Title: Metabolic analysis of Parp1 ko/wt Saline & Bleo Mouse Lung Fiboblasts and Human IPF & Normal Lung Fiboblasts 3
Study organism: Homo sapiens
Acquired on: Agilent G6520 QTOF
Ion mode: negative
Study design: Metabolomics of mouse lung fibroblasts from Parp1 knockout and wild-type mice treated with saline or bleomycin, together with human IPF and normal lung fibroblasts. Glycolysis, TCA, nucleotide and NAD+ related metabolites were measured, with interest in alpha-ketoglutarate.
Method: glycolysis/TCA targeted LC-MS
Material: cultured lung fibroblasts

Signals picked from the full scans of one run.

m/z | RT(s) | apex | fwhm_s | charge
211.931 | 1452 | 6.0e2 | 6 | -
177.040 | 1454 | 5.1e2 | 10 | -
450.942 | 1454 | 4.9e2 | 8 | -
230.915 | 1455 | 5.3e2 | 11 | -
310.901 | 1456 | 8.4e2 | 32 | -
143.107 | 1457 | 6.8e2 | 50 | -
311.909 | 1459 | 9.6e2 | 41 | -
331.916 | 1459 | 9.6e2 | 47 | -
176.981 | 1460 | 7.2e2 | 6 | -
1010.019 | 1460 | 5.3e2 | 79 | -
978.976 | 1461 | 6.4e2 | 7 | -
474.841 | 1462 | 1.0e3 | 57 | -
313.905 | 1463 | 1.0e3 | 17 | -
249.036 | 1463 | 9.7e2 | 41 | -
366.883 | 1463 | 5.7e2 | 8 | -
171.135 | 1463 | 4.7e2 | 13 | -
173.076 | 1464 | 6.5e2 | 56 | -
138.978 | 1464 | 5.5e2 | 7 | -
261.057 | 1465 | 1.0e3 | 74 | -
256.233 | 1465 | 8.7e2 | 15 | -
1008.003 | 1465 | 7.1e2 | 26 | -
439.880 | 1465 | 5.1e2 | 9 | -
212.930 | 1466 | 5.3e2 | 13 | -
285.097 | 1467 | 8.9e2 | 17 | -
487.289 | 1467 | 6.5e2 | 36 | -
450.936 | 1467 | 4.7e2 | 6 | -
398.863 | 1467 | 4.6e2 | 26 | -
260.916 | 1468 | 9.4e2 | 13 | -
402.920 | 1469 | 5.9e2 | 25 | -
230.916 | 1469 | 4.7e2 | 5 | -
487.293 | 1470 | 5.0e2 | 10 | -
338.990 | 1471 | 7.6e2 | 66 | -
882.023 | 1471 | 6.0e2 | 30 | -
1034.992 | 1471 | 5.9e2 | 18 | -
981.801 | 1471 | 5.4e2 | 6 | -
395.865 | 1471 | 5.3e2 | 36 | -
884.002 | 1471 | 5.1e2 | 13 | -
194.908 | 1473 | 1.1e3 | 15 | -
227.201 | 1473 | 4.9e2 | 17 | -
978.977 | 1474 | 9.7e2 | 49 | -
